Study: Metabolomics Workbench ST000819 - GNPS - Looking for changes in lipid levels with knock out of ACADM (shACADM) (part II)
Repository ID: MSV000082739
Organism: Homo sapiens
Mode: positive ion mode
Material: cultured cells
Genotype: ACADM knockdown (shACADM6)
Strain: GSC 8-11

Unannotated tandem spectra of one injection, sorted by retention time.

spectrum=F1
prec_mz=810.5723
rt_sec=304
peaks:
184.0717 10
550.4898 11
625.5129 3
678.5057 3
679.5038 4
725.4829 3
752.5240 100
792.5534 4
792.5914 2

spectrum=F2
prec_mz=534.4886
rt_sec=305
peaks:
59.0636 12
88.1137 29
100.1122 2
116.1400 2
279.0890 2
397.0464 4
439.1306 6
447.3820 26
499.2239 10
517.4502 9
534.4905 100

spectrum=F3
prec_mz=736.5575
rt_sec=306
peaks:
184.0729 16
678.5045 100
736.5569 19

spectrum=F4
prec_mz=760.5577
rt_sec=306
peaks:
184.0724 16
700.4879 13
702.5046 100
760.5603 42

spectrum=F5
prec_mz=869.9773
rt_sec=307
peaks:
138.0562 8
168.0692 9
204.0857 16
264.2654 10
366.1367 100
502.4891 14
512.1967 74
520.5005 36
520.5112 9
682.5520 11
697.5003 7
700.4780 17
701.4803 15
844.6120 38
860.9758 12
862.6103 15
862.6342 25
869.9676 84

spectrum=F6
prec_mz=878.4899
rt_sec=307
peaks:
204.0869 6
313.2755 3
366.1364 21
512.1957 22
520.5070 10
599.5026 15
600.5043 32
601.5080 100
678.5168 5
700.4819 9
777.4586 3
796.9383 3
818.4120 2
820.5461 13
860.6125 6
861.5252 24
862.6263 8
869.9731 20

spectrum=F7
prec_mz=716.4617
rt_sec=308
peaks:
162.9549 3
184.0725 14
383.2449 1
467.3740 1
495.4423 2
536.4987 1
601.5181 1
657.3889 18
698.5472 1
698.5740 1
700.5153 1
716.4697 100

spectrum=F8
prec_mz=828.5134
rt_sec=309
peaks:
184.0731 5
549.4833 6
550.4883 8
551.4932 24
577.5178 100
770.5304 4
811.4890 18

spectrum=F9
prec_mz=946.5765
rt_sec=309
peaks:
603.5342 100
700.4838 3
929.5486 63
946.5763 12

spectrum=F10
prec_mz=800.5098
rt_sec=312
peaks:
184.0718 2
595.4729 1
617.4516 11
741.4413 11
800.5173 100

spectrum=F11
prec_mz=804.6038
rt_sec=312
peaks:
184.0722 14
413.2653 2
414.2656 2
619.5214 2
746.5273 13
786.5135 1
786.5828 1
804.6029 100

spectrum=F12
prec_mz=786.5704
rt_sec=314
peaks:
184.0726 15
645.4899 2
728.5208 100
786.5690 37

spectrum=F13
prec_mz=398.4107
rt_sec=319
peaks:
59.0638 100
88.1198 4
153.0910 2
340.3567 73
353.3531 4
363.3318 3
381.3390 3
381.3631 6
398.4128 71

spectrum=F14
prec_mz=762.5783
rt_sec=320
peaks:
184.0735 14
621.5450 3
704.5211 100
762.5708 25

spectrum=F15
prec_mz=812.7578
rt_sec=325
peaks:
184.0730 12
429.3696 3
627.5229 3
754.5354 100

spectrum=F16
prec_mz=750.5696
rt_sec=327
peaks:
184.0726 16
567.4394 6
691.4312 6
692.5197 100

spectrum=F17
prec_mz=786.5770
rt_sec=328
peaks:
184.0721 13
601.5164 74
645.4849 27
728.5193 100

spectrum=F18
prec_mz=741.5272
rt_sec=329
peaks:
146.9819 3
184.0721 18
313.2712 2
314.2707 2
547.4611 4
558.4815 7
569.4494 9
682.4391 2
682.4787 11
693.4318 11
693.4551 4
705.5189 3
706.5096 3
727.5123 3
728.5146 5
730.5291 90
741.5312 100

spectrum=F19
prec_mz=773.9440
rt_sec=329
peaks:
184.0708 19
204.0845 31
264.2654 42
274.0910 97
292.1023 52
366.1379 71
454.1589 40
530.5192 37
548.5397 100
566.5440 18
619.3892 21
628.3911 32
657.2401 36
710.5778 30
715.5375 60
728.6205 19
764.9435 35
773.9494 81

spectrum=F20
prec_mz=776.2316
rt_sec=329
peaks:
184.0724 8
223.0641 4
281.0509 11
297.0805 5
341.0152 9
355.0681 29
371.0992 29
429.0888 14
445.1188 16
503.1048 11
571.4691 4
593.4501 38
717.4432 37
718.5334 20
730.5350 15
731.5370 3
741.1912 11
776.2255 100

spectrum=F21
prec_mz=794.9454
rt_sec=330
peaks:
184.0708 81
316.1007 44
334.1162 17
366.1277 53
516.3062 27
619.3914 19
692.5153 40
693.4943 33
693.5286 100
699.2538 32
706.5367 40
707.5480 60
710.5632 24
752.5358 25
776.5112 28
777.5716 46
785.9492 17
794.9439 26

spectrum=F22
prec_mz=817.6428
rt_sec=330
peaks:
184.0727 11
337.2719 2
338.2749 2
339.2882 17
340.2905 15
363.2885 13
364.2908 14
365.3043 2
366.3049 2
601.5079 4
730.5347 100
782.5367 6
800.5442 18

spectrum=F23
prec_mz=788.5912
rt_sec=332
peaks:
184.0731 13
730.5333 100
788.5859 21

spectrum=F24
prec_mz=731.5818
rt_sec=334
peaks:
86.0977 2
124.9998 4
184.0724 100
185.0758 40
729.2006 7

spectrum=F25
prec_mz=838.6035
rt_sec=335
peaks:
184.0731 10
653.5400 3
780.5515 100
838.6032 25

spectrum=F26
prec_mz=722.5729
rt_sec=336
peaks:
184.0725 28
581.5181 1
664.5240 60
722.5640 100

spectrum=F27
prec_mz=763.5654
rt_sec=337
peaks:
184.0738 5
621.4873 8
622.4891 100
705.5212 32

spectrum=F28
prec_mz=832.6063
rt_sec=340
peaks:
184.0722 74
185.0751 16
186.0749 4
522.3569 5
731.5371 8
774.5614 100

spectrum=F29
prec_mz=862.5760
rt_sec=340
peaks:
184.0712 7
264.2657 3
520.5132 9
538.5229 2
577.5242 2
585.5220 100
601.5145 4
602.5228 19
677.5477 71
682.5576 7
700.5778 2
731.5239 4
731.5485 3
780.5275 2
804.5471 61
818.5323 3
844.6135 21
845.5502 38

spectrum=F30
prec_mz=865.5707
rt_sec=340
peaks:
184.0731 8
649.5169 87
806.5661 7
807.5675 100
848.5462 16

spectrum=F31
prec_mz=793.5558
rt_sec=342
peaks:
184.0717 12
185.0750 2
313.2677 1
337.2731 3
338.2776 3
339.2883 37
340.2928 34
341.3015 3
342.3069 3
576.5100 2
577.5055 6
604.5309 2
706.5289 1
725.5638 1
740.5266 2
758.5385 8
776.5473 23
793.5567 100

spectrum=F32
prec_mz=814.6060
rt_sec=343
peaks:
184.0722 11
756.5499 100
814.6024 21

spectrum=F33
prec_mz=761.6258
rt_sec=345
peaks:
184.0733 23
703.5724 100
761.6251 17

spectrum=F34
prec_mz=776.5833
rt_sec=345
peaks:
184.0726 18
703.5711 4
718.5349 47
776.5771 100

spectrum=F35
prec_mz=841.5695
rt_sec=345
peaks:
339.2887 4
625.5165 100
783.5638 8
824.5347 21
841.5692 25

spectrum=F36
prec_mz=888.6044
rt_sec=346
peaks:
184.0715 9
467.3737 2
605.5510 20
611.5379 100
627.5325 16
628.5367 91
702.5560 2
703.5630 38
756.5453 5
757.5544 28
830.5708 69
870.5460 4
871.5599 43

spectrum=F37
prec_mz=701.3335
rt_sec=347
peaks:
184.0707 32
559.4617 7
560.4714 100
642.4637 8
683.5532 6
684.4724 6

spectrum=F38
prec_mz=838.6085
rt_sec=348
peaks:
184.0726 16
577.5130 4
578.5197 24
651.5346 3
652.5366 5
653.5446 100
697.5176 22
706.5360 10
707.5374 49
780.5503 66

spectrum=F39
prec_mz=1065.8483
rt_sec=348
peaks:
184.0719 22
520.4760 6
666.4701 7
703.5741 100
703.6046 10
706.5358 31
707.5387 18
707.5662 5
718.5208 5
725.5571 80
728.4919 7
783.5739 4
1065.8544 31

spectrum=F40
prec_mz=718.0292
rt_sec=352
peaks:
184.0729 79
185.0760 3
265.2682 6
450.3037 3
479.3350 3
507.4921 3
519.5036 8
521.5132 3
523.4763 4
537.5054 11
545.4578 5
546.4571 7
669.4468 17
670.4450 12
699.5602 23
706.5365 100
707.5364 100
718.0269 30

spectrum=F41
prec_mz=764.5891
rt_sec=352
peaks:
184.0731 14
579.5233 6
623.5021 16
706.5349 100

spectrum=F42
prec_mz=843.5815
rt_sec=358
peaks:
627.5328 100
756.5533 2
826.5519 18
843.5809 20

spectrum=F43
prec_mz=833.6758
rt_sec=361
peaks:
184.0727 94
185.0752 12
363.2876 6
732.5505 100
733.5538 18
784.5446 4

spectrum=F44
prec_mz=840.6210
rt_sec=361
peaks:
563.5380 4
653.5476 13
654.5524 20
655.5546 100
782.5665 6

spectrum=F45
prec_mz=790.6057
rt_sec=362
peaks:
184.0731 14
604.5354 3
605.5413 15
649.5178 20
732.5513 100

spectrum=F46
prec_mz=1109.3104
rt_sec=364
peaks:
184.0725 8
571.4691 4
695.4579 6
720.5450 7
727.5720 2
732.5485 100
754.5328 100
1109.3093 42

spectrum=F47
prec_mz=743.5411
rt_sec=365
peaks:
146.9835 2
184.0730 41
185.0757 4
549.4830 3
571.4722 8
600.5073 2
601.5013 3
602.5131 14
684.4586 5
695.4532 11
725.5748 2
732.5495 100
733.5529 2

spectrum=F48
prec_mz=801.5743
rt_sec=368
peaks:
102.0553 22
184.0744 3
279.2679 5
324.2900 16
363.2890 12
496.3023 5
544.3014 36
567.5165 3
585.5226 98
616.5411 3
743.5737 2
784.5436 100
801.5693 94

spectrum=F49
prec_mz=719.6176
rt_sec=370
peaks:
184.0731 100
185.0764 33
186.0777 13
557.5316 3
701.5810 4

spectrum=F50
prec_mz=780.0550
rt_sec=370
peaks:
146.9782 3
184.0732 69
185.0762 9
575.4993 6
591.4989 2
591.5453 5
597.4850 20
638.5148 12
721.4792 29
721.5557 7
732.5419 9
733.5402 5
733.5699 5
734.5494 6
758.5636 73
759.5720 100
760.5729 46
780.0481 2

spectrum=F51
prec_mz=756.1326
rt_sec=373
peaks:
184.0738 100
185.0718 7
186.0732 5
551.4857 6
572.4613 13
573.4721 12
696.4662 8
697.4684 15
732.5451 21
733.5538 9
734.5400 11
734.5615 6
734.5797 7
735.5557 8
735.5851 8
736.5818 7
754.5200 21
754.5507 14

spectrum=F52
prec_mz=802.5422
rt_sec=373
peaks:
184.0722 4
586.5291 2
603.5336 100
617.5491 20
758.5629 2
785.5506 3

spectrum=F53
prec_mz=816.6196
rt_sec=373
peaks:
184.0728 12
629.5476 10
630.5516 14
631.5543 71
675.5322 14
758.5662 100

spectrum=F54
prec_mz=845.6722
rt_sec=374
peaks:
184.0725 3
342.3085 2
627.5331 9
628.5363 17
629.5421 100
758.5666 24
787.5935 2
828.5646 23

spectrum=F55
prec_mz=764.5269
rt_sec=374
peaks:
579.5325 100
623.5012 80
764.5286 58

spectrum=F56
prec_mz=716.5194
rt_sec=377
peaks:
184.0731 14
575.5010 100
716.5287 54

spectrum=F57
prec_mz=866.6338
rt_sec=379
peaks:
184.0735 10
589.5538 9
605.5478 8
606.5521 47
679.5637 6
680.5689 7
681.5721 77
808.5833 100
849.5847 3

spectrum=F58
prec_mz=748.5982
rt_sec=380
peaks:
184.0725 90
185.0757 30
186.0766 12
292.2986 3
359.2568 100
361.2738 6
388.2608 5
390.2757 68
464.3117 3
482.2636 10
607.5057 49
730.5106 6
746.1719 3

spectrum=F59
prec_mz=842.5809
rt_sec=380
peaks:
184.0732 10
655.5657 4
656.5695 7
657.5719 38
784.5829 100

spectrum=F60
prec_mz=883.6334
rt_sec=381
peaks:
605.5495 19
606.5523 100
866.5826 17

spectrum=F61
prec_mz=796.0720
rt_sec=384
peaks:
124.9980 4
184.0719 100
185.0752 12
186.0755 5
602.5387 6
605.5396 7
605.5703 4
606.5522 33
607.5654 8
610.5721 5
623.4964 13
654.5365 22
737.5820 5
747.4955 9
748.4901 12
766.5294 7
784.5895 77
785.5895 60

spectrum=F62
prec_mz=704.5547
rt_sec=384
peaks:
184.0724 17
563.5013 65
704.5447 100

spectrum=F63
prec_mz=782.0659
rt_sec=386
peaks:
184.0717 100
565.5396 10
649.5027 19
649.5423 8
694.5043 23
731.6125 26
734.5673 94
735.5434 40
735.5783 85
736.5696 32
741.4791 26
742.4653 9
753.5625 18
753.5909 34
756.5294 14
757.5349 7
772.5908 17
773.5062 7

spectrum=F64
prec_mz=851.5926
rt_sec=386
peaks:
102.0565 6
184.0724 23
352.3224 8
385.2745 6
524.3681 4
566.2856 10
627.5200 8
635.5357 28
652.5366 7
655.5637 11
734.5616 100
735.5823 6
736.5640 19
792.5576 6
793.5426 5
793.5928 40
834.5591 28
851.5811 43

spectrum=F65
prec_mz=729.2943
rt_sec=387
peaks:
184.0714 13
184.0765 22
588.5045 100
711.5811 9

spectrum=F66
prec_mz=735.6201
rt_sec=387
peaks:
86.0988 4
125.0003 10
184.0726 100
184.9617 4
185.0751 46
479.3318 3
496.3375 3
497.3412 5
552.5046 2
733.2151 13

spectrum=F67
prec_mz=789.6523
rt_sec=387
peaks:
184.0730 20
185.0776 2
590.5629 3
601.5159 6
603.5408 3
604.5355 65
605.5491 17
730.4854 4
731.5995 100
789.6573 11

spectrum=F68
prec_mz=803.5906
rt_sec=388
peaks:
102.0555 13
184.0728 5
324.2888 3
339.2902 4
350.3044 6
352.3227 2
365.3048 3
518.2920 4
520.3014 20
522.3297 2
525.3743 2
546.3180 13
569.5298 2
587.5366 74
618.5520 4
745.5928 10
786.5584 80
803.5889 100

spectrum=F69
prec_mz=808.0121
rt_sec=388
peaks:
125.0027 4
184.0730 100
605.5524 6
606.5461 3
608.5552 7
624.5116 9
734.5627 100
748.5023 11
749.5623 3
790.5475 8
792.5170 4

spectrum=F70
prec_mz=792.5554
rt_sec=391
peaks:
184.0726 42
605.5494 6
606.5541 8
607.5571 40
651.5331 100
734.5687 75

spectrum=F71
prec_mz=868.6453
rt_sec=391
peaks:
184.0731 9
681.5791 2
682.5823 5
683.5853 28
727.5654 3
810.5997 100

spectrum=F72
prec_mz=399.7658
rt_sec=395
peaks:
72.9677 2
163.0267 5
295.1913 36
321.2089 100
399.7692 70

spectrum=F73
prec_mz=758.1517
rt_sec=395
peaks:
86.0952 4
125.0007 5
166.0632 3
184.0730 100
185.0865 6
503.1228 4

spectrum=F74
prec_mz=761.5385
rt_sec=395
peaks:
86.0984 5
125.0000 11
184.0720 100
184.8565 5
184.9609 6
185.0746 39
496.3388 3
497.3426 4
578.5215 3
759.1482 21
